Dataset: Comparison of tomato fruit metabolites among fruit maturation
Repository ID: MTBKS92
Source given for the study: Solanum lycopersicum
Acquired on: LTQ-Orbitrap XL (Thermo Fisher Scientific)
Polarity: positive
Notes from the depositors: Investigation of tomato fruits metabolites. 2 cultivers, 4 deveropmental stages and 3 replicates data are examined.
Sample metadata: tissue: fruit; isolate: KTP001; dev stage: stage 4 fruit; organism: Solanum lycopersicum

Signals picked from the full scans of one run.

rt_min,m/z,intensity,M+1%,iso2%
8.84,183.031,5.9e4,-,-
8.84,306.118,4.8e4,-,-
8.84,416.155,3.9e4,-,-
8.84,190.045,3.6e4,-,-
8.84,578.176,3.5e4,-,-
8.87,174.149,8.2e4,-,-
8.87,349.089,7.0e4,-,-
8.87,344.145,4.0e4,-,-
8.89,151.075,4.5e4,-,-
8.92,163.075,1.8e5,10,-
8.92,199.180,6.7e4,-,-
8.92,131.049,6.6e4,-,-
8.92,298.212,3.5e4,-,-
8.95,231.113,1.9e5,18,-
8.95,360.165,1.1e5,-,-
8.95,474.106,6.7e4,24,-
8.97,211.133,1.2e5,14,-
8.97,360.129,7.3e4,-,-
8.97,578.354,3.5e4,-,-
9.00,480.171,3.4e5,19,-
9.00,153.091,4.0e4,-,-
9.03,392.155,6.8e4,-,-
9.03,578.098,5.2e4,-,-
9.03,193.122,5.1e4,-,-
9.03,578.144,3.8e4,-,-
9.06,403.196,1.1e5,21,-
9.06,352.160,1.0e5,-,-
9.06,223.133,7.8e4,-,-
9.06,173.081,6.5e4,-,-
9.06,327.006,5.5e4,-,-
9.06,209.117,3.5e4,-,-
9.09,183.065,1.5e5,-,-
9.12,362.144,9.9e4,-,-
9.12,345.118,4.9e4,-,-
9.15,167.070,3.5e5,10,-
9.18,137.060,8.6e4,-,-
9.18,390.212,8.4e4,-,-
9.18,329.123,5.9e4,-,-
9.18,171.138,5.0e4,-,-
9.18,253.107,4.9e4,-,-
9.18,133.065,4.7e4,-,-
9.20,598.234,3.4e5,25,-
9.20,345.154,1.9e5,24,-
9.20,271.118,1.1e5,-,-
9.20,153.127,1.0e5,-,-
9.20,291.180,9.0e4,-,-
9.20,245.186,3.8e4,-,-
9.20,428.176,3.7e4,-,-
9.23,309.133,8.5e4,-,-
9.23,165.091,6.1e4,-,-
9.23,578.246,4.1e4,-,-
9.23,322.875,3.9e4,-,-
9.23,578.309,3.8e4,-,-
9.23,295.102,3.7e4,-,-
9.26,255.159,1.7e5,-,-
9.26,273.170,7.0e4,-,-
9.26,457.155,5.5e4,-,-
9.26,811.418,4.1e4,-,-
9.26,308.207,3.5e4,-,-
9.35,377.108,2.2e5,17,-
9.35,307.176,5.1e4,-,-
9.35,326.986,4.3e4,-,-
9.38,199.180,5.8e4,-,-
9.38,326.981,5.3e4,-,-
9.38,283.081,4.0e4,-,-
9.38,578.202,3.7e4,-,-
9.40,360.184,2.2e5,18,-
9.40,129.055,6.2e4,-,-
9.43,360.129,7.9e4,-,-
9.46,251.149,2.6e5,14,-
9.46,413.202,6.2e4,-,-
9.49,413.141,1.4e5,15,-
9.49,281.099,4.8e4,-,-
9.49,578.366,4.8e4,-,-
9.49,190.058,3.5e4,-,-
9.51,199.171,5.6e4,-,-
9.54,517.155,1.2e5,28,-
9.54,199.096,1.1e5,-,-
9.54,327.014,6.5e4,-,-
9.54,494.187,4.0e4,-,-
9.56,248.128,9.5e4,-,-
9.56,378.176,5.7e4,-,-
9.56,266.152,4.3e4,-,-
9.59,198.084,5.3e4,-,-
9.59,127.112,5.1e4,-,-
9.62,199.044,6.8e4,-,-
9.62,263.091,6.8e4,-,-
9.62,199.169,6.2e4,-,-
9.62,578.077,5.0e4,-,-
9.62,376.152,4.7e4,-,-
9.62,289.164,4.6e4,-,-
9.62,109.101,4.5e4,-,-
9.62,413.053,4.3e4,-,-
9.62,383.092,3.9e4,-,-
9.64,180.087,1.4e5,-,-
9.64,326.996,5.8e4,-,-
9.64,207.030,3.5e4,-,-
9.67,179.070,3.2e5,9,-
9.67,359.134,2.5e5,18,-
9.67,323.112,1.3e5,20,-
9.67,734.287,1.2e5,43,-
9.67,137.060,1.2e5,-,-
9.67,404.191,9.5e4,22,-
9.67,214.107,9.0e4,-,-
9.67,381.115,7.7e4,19,-
9.67,305.102,6.7e4,20,-
9.70,111.080,4.4e4,-,-
9.70,578.174,3.9e4,-,-
9.73,165.055,3.4e5,9,-
9.73,379.136,6.0e4,-,-
9.73,244.118,5.5e4,-,-
9.73,578.187,5.2e4,-,-
9.76,319.151,2.2e5,16,-
9.76,147.044,7.6e4,-,-
9.76,344.134,7.1e4,-,-
9.76,276.181,4.0e4,-,-
9.79,327.107,1.5e5,24,-
9.79,235.185,3.9e4,-,-
9.82,332.170,2.3e5,15,-
9.82,315.144,4.3e4,-,-
9.82,327.002,3.9e4,-,-
9.82,219.102,3.6e4,-,-
9.82,279.123,3.6e4,-,-
9.85,177.055,1.3e5,-,-
9.85,153.127,8.5e4,-,-
9.85,218.102,4.1e4,-,-
9.85,351.201,4.0e4,-,-
9.85,261.112,3.8e4,-,-
9.88,195.065,2.0e5,12,-
9.88,374.145,8.4e4,21,-
9.88,171.138,5.2e4,-,-
9.88,336.238,4.0e4,-,-
9.91,255.159,2.9e5,13,-
9.91,291.180,9.7e4,17,-
9.91,157.122,7.1e4,-,-
9.91,139.112,5.1e4,-,-
9.91,291.174,4.9e4,-,-
9.91,578.122,3.7e4,-,-
9.91,121.101,3.5e4,-,-
9.94,237.148,1.5e5,18,-
9.97,326.997,5.6e4,-,-
9.99,430.228,7.8e4,-,-
9.99,199.172,6.0e4,-,-
10.02,406.207,2.5e5,17,-
10.02,392.155,5.3e4,-,-
10.02,131.086,3.5e4,-,-
10.05,191.107,3.7e4,-,-
10.08,164.042,8.5e4,-,-
10.11,199.180,6.6e4,-,-
10.11,984.355,4.8e4,56,-
10.11,419.227,3.8e4,-,-
10.17,340.160,6.8e4,-,-
10.17,181.050,5.0e4,-,-
10.19,326.986,5.8e4,-,-
10.19,578.235,4.9e4,-,-
10.19,225.149,3.9e4,-,-
10.19,578.263,3.6e4,-,-
10.22,549.254,1.6e5,34,-
10.22,199.169,7.1e4,-,-
10.22,360.129,6.6e4,-,-
10.22,822.303,5.2e4,61,-
10.22,245.186,4.3e4,-,-
10.22,566.281,4.0e4,-,-
10.25,457.155,2.1e5,23,-
10.25,387.201,7.7e4,-,-
10.25,403.160,5.8e4,-,-
10.25,259.081,5.4e4,-,-
10.25,271.118,4.1e4,-,-
10.25,448.218,3.9e4,-,-
10.25,253.107,3.5e4,-,-
10.27,295.102,3.2e5,13,-
10.27,325.113,2.7e5,14,-
10.30,231.113,9.6e4,17,-
10.30,199.170,7.0e4,-,-
10.30,430.228,4.9e4,-,-
10.30,213.112,4.9e4,-,-
10.30,631.184,4.1e4,-,-
10.33,626.265,2.1e5,28,-
10.33,372.129,1.1e5,14,-
10.33,524.234,8.1e4,25,-
10.33,199.180,7.9e4,-,-
10.33,159.102,4.1e4,-,-
10.33,321.154,3.7e4,-,-
10.36,344.228,5.6e4,-,-
10.36,335.134,5.5e4,-,-
10.36,578.450,5.4e4,-,-
10.36,377.084,4.6e4,-,-
10.36,338.181,4.1e4,-,-
10.36,327.201,3.9e4,-,-
10.36,190.055,3.7e4,-,-
10.36,190.058,3.6e4,-,-
10.39,334.140,8.1e4,21,-
10.39,199.173,7.2e4,-,-
10.39,578.302,3.7e4,-,-
10.41,327.012,4.8e4,-,-
10.41,578.065,4.1e4,-,-
10.44,438.233,1.4e5,17,-
10.44,276.180,9.6e4,-,-
10.47,282.097,6.9e4,-,-
10.50,199.168,5.8e4,-,-
10.53,406.207,6.0e4,-,-
10.56,209.117,1.2e5,15,-
10.56,283.118,6.7e4,-,-
10.56,327.000,5.6e4,-,-
10.56,578.291,3.6e4,-,-
10.59,175.097,1.7e5,-,-
10.59,157.086,1.2e5,-,-
10.59,337.149,3.7e4,-,-
10.59,578.267,3.6e4,-,-
10.59,578.116,3.6e4,-,-
10.62,522.218,5.7e4,-,-
10.68,145.050,2.9e5,-,-
10.68,430.228,1.6e5,16,-
10.68,295.165,1.1e5,-,-
10.68,251.149,8.6e4,-,-
10.68,325.113,8.0e4,-,-
10.68,364.269,3.9e4,-,-
10.77,211.133,7.7e4,-,-
10.80,374.144,8.6e4,-,-
10.80,552.192,5.6e4,35,-
10.89,578.195,3.8e4,-,-
10.92,120.081,9.0e4,-,-
10.92,578.311,3.5e4,-,-
10.95,166.086,3.3e5,11,-
10.95,389.155,3.1e5,18,-
10.95,285.133,2.2e5,15,-
10.95,457.112,6.4e4,24,-
10.95,390.212,5.4e4,-,-
10.95,578.026,5.0e4,-,-
10.98,210.076,2.4e5,12,-
11.01,183.102,2.8e5,11,-
11.01,345.154,1.0e5,-,-
11.01,445.182,9.1e4,23,-
11.01,243.123,7.5e4,-,-
11.01,326.989,4.6e4,-,-
11.01,225.112,4.5e4,-,-
11.01,450.233,3.8e4,-,-
11.04,276.180,1.2e5,13,-
11.04,199.171,6.0e4,-,-
11.04,306.191,4.8e4,-,-
11.04,199.133,4.3e4,-,-
11.04,165.091,4.2e4,-,-
11.04,352.233,4.1e4,-,-
11.04,577.973,3.6e4,-,-
11.07,290.160,3.7e4,-,-
11.09,187.123,4.8e4,-,-
11.09,202.090,4.1e4,-,-
11.12,404.155,1.2e5,20,-
11.15,225.076,2.4e5,10,-
11.15,160.141,2.4e5,-,-
11.15,207.065,7.2e4,-,-
11.15,179.070,5.6e4,-,-
11.18,698.250,7.3e4,41,-
11.21,225.148,2.6e5,14,-
11.21,151.112,1.6e5,10,-
11.21,203.223,1.6e5,12,-
11.21,404.228,9.6e4,36,-
11.21,177.055,9.0e4,-,-
11.21,357.118,9.0e4,18,-
11.21,362.217,4.0e4,-,-
11.21,201.008,3.7e4,-,-
11.24,353.327,3.4e5,19,-
11.24,195.065,3.2e5,12,-
11.24,597.181,3.2e5,26,-
11.24,207.138,2.1e5,17,-
11.24,340.160,1.0e5,-,-
11.24,432.259,7.5e4,-,-
11.24,129.139,7.3e4,-,-
11.24,160.643,7.1e4,-,-
11.24,199.173,7.1e4,-,-
11.24,476.140,7.1e4,-,-
11.24,327.005,5.3e4,-,-
11.24,374.145,4.9e4,-,-
11.30,562.271,8.2e4,-,-
11.30,187.133,6.6e4,-,-
11.30,367.196,5.4e4,-,-
11.30,459.129,3.6e4,39,-
11.30,652.273,3.5e4,-,-
11.33,355.102,3.5e5,16,-
11.33,391.284,1.9e5,-,-
11.33,163.039,1.8e5,10,-
11.33,372.129,1.4e5,30,-
11.33,255.159,1.1e5,21,-
11.33,199.180,7.7e4,-,-
11.33,295.102,7.5e4,-,-
11.33,389.217,5.4e4,-,-
11.33,327.013,5.3e4,-,-
11.33,169.662,4.6e4,-,-
11.33,577.941,4.1e4,-,-
11.33,152.071,4.1e4,-,-
11.33,325.092,4.1e4,-,-
11.33,394.243,3.8e4,-,-
11.36,251.149,7.0e4,-,-
11.36,178.175,5.3e4,-,-
11.36,237.148,4.3e4,-,-
11.36,383.191,4.1e4,-,-
11.36,209.154,3.8e4,-,-
11.36,578.045,3.6e4,-,-
11.42,127.039,2.6e5,-,-
11.42,283.118,9.1e4,-,-
11.42,354.176,6.2e4,-,-
11.42,197.117,4.8e4,-,-
11.42,209.117,4.4e4,-,-
11.42,337.149,4.1e4,-,-
11.45,406.207,2.7e5,20,-
11.45,389.181,8.9e4,-,-
11.45,319.139,3.5e4,-,-
11.45,179.107,3.5e4,-,-
11.48,273.170,1.1e5,16,-
11.48,199.175,6.7e4,-,-
11.48,316.212,3.8e4,-,-
11.51,285.133,1.4e5,10,-
11.51,325.113,1.3e5,15,-
11.51,235.176,3.8e4,-,-
11.55,411.113,5.6e4,-,-
11.58,145.050,3.0e5,-,-
11.58,474.176,7.6e4,22,-
11.58,327.016,5.5e4,-,-
11.58,578.007,4.4e4,-,-
11.58,143.107,3.7e4,-,-
11.64,392.191,1.6e5,19,-
11.64,213.112,1.5e5,-,-
11.64,404.228,1.4e5,22,-
11.64,232.191,1.3e5,-,-
11.64,420.223,6.7e4,-,-
11.64,578.193,4.2e4,-,-
11.64,191.085,4.0e4,-,-
11.64,327.107,3.8e4,-,-
11.67,225.149,3.4e5,12,-
11.67,189.127,3.4e5,12,-
11.67,207.138,1.9e5,-,-
11.67,369.191,7.4e4,-,-
11.67,607.265,5.8e4,-,-
11.67,327.010,5.6e4,-,-
11.67,123.117,5.4e4,-,-
11.67,436.342,5.1e4,-,-
11.67,578.102,3.5e4,-,-
11.70,290.150,6.6e4,-,-
11.73,356.191,4.1e4,-,-
11.73,390.139,3.8e4,-,-
11.76,147.138,5.6e4,-,-
11.76,276.217,4.5e4,-,-
11.76,578.015,3.6e4,-,-
11.79,309.191,8.6e4,-,-
11.82,129.127,5.9e4,-,-
11.85,577.991,3.7e4,-,-
11.88,905.256,1.4e5,38,-
11.88,326.998,5.7e4,-,-
11.91,440.148,4.4e4,-,-
11.94,487.192,1.2e5,26,-
11.94,325.139,1.1e5,14,-
11.94,295.102,4.4e4,-,-
11.97,444.165,2.0e5,23,-
11.97,462.176,7.2e4,30,-
11.97,340.103,6.2e4,-,-
11.97,388.254,5.8e4,-,-
11.97,578.102,4.2e4,-,-
11.97,504.219,3.7e4,-,-
12.00,456.171,9.7e4,19,-
12.06,171.138,4.6e4,-,-
12.09,302.160,8.5e4,-,-
12.09,337.187,5.1e4,-,-
12.12,252.087,3.0e5,21,-
12.12,206.081,9.2e4,-,-
12.12,339.107,7.7e4,-,-
12.12,147.044,5.4e4,-,-
12.12,234.076,4.5e4,-,-
12.12,285.133,4.1e4,27,-
12.15,499.145,5.7e4,30,-
12.15,325.092,3.8e4,-,-
12.15,235.176,3.7e4,-,-
12.15,436.254,3.6e4,-,-
12.15,235.185,3.6e4,-,-
12.18,361.149,5.7e4,-,-
12.18,816.350,5.4e4,-,-
12.21,540.229,1.4e5,-,-
12.21,325.139,1.1e5,-,-
12.21,580.187,6.3e4,-,-
12.21,373.113,4.5e4,-,-
12.21,197.081,4.2e4,-,-
12.24,274.201,5.0e4,-,-
12.24,327.015,4.9e4,-,-
12.24,199.097,4.4e4,-,-
12.26,358.168,7.8e4,-,-
12.26,340.158,7.7e4,20,-
12.26,199.178,6.9e4,-,-
12.29,578.175,4.6e4,-,-
12.29,190.060,3.9e4,-,-
12.29,190.041,3.7e4,-,-
12.29,578.275,3.7e4,-,-
12.32,202.123,3.4e5,14,-
12.32,127.039,3.0e5,-,-
12.32,578.235,4.0e4,-,-
12.32,541.232,3.9e4,-,-
12.34,384.223,1.1e5,19,-
12.34,229.143,8.3e4,14,-
12.34,327.002,5.8e4,-,-
12.34,169.122,3.9e4,-,-
12.34,578.158,3.7e4,-,-
12.34,578.132,3.5e4,-,-
